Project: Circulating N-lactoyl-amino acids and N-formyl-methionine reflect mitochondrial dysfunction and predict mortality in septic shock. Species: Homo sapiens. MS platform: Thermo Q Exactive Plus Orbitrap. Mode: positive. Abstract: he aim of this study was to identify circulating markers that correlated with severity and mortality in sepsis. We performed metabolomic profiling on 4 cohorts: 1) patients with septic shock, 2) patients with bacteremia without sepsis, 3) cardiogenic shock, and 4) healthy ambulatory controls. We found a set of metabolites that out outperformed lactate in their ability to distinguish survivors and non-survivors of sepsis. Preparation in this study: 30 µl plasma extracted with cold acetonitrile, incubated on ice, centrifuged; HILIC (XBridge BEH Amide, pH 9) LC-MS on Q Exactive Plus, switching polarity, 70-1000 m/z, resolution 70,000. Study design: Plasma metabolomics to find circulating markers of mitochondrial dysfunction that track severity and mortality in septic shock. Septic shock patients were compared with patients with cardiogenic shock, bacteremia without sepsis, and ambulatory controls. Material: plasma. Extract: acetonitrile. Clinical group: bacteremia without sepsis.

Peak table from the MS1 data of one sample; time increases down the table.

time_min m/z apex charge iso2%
2.75 245.096 1.2e5 1 -
2.75 414.300 1.2e5 - -
2.75 257.101 7.4e4 - -
2.75 283.052 5.7e4 - -
2.75 310.220 5.1e4 - -
2.75 467.348 4.6e4 - -
2.77 144.009 5.0e4 - -
2.77 495.222 4.7e4 1 -
2.79 235.119 3.0e5 1 -
2.79 134.081 9.6e4 - -
2.79 332.183 6.5e4 - -
2.79 123.941 4.6e4 - -
2.79 230.015 4.5e4 - -
2.81 212.103 7.0e4 - -
2.83 174.087 1.3e5 - -
2.83 167.074 9.3e4 - -
2.83 196.069 8.6e4 - -
2.83 146.081 8.4e4 - -
2.83 232.064 7.2e4 - -
2.83 199.048 6.8e4 - -
2.83 234.085 5.4e4 - -
2.85 512.335 4.7e5 1 -
2.85 271.165 3.6e5 - -
2.85 132.987 1.4e5 - -
2.85 534.316 1.1e5 - -
2.85 137.046 8.3e4 - -
2.85 267.170 8.1e4 - -
2.85 248.168 6.6e4 - -
2.85 424.306 5.9e4 - -
2.85 189.056 5.1e4 - -
2.85 290.230 4.6e4 - -
2.88 183.074 6.1e5 1 4
2.88 198.062 3.0e5 - -
2.88 135.997 1.8e5 - -
2.88 115.050 1.2e5 - -
2.88 585.269 7.2e4 1 -
2.88 317.056 5.3e4 - -
2.88 373.274 4.6e4 - -
2.90 224.029 6.3e5 1 -
2.90 293.147 2.7e5 - -
2.90 125.071 1.9e5 - -
2.90 161.092 1.2e5 - -
2.90 105.066 8.9e4 - -
2.90 309.007 7.9e4 - -
2.90 403.088 6.8e4 - -
2.92 105.034 6.4e5 1 -
2.92 240.003 1.4e5 - -
2.92 139.048 1.0e5 - -
2.92 209.103 8.2e4 - -
2.92 425.069 7.0e4 1 -
2.94 180.066 7.5e5 - -
2.94 334.165 5.3e5 1 -
2.94 190.050 4.8e5 - -
2.94 472.303 1.5e5 - -
2.94 100.039 7.8e4 - -
2.94 194.085 5.3e4 - -
2.94 174.055 4.5e4 - -
2.96 170.092 2.7e5 1 17
2.96 166.072 2.5e5 - -
2.96 118.065 1.5e5 - -
2.96 214.144 6.2e4 - -
2.96 188.054 6.0e4 - -
2.98 215.070 8.9e4 - -
3.00 112.051 3.6e5 - -
3.00 187.108 5.7e4 - -
3.02 283.104 1.1e6 1 -
3.02 286.104 9.1e5 1 -
3.02 321.060 8.5e5 1 7
3.02 324.059 8.1e5 1 7
3.02 186.051 7.9e5 1 -
3.02 137.071 3.7e5 - -
3.02 136.062 1.5e5 - -
3.02 195.077 1.4e5 - -
3.02 120.044 1.1e5 - -
3.02 479.229 9.0e4 - -
3.02 245.186 8.9e4 - -
3.02 156.077 7.3e4 - -
3.02 141.139 7.2e4 - -
3.02 265.116 6.8e4 - -
3.02 587.182 5.5e4 - -
3.02 173.043 5.5e4 - -
3.02 150.078 5.0e4 - -
3.02 344.156 4.8e4 - -
3.04 341.157 6.0e5 1 -
3.04 143.082 4.6e5 1 20
3.04 246.108 1.8e5 - -
3.04 107.967 1.6e5 - -
3.04 344.243 4.9e4 - -
3.04 98.071 4.7e4 - -
3.06 174.998 1.1e5 - -
3.06 214.069 9.9e4 - -
3.06 174.076 6.6e4 - -
3.06 288.088 5.0e4 - -
3.08 122.081 5.1e5 - -
3.08 104.992 2.3e5 - -
3.08 199.001 1.7e5 - -
3.08 359.124 1.3e5 - -
3.08 335.067 1.2e5 1 -
3.08 279.132 1.2e5 - -
3.08 218.048 1.1e5 - -
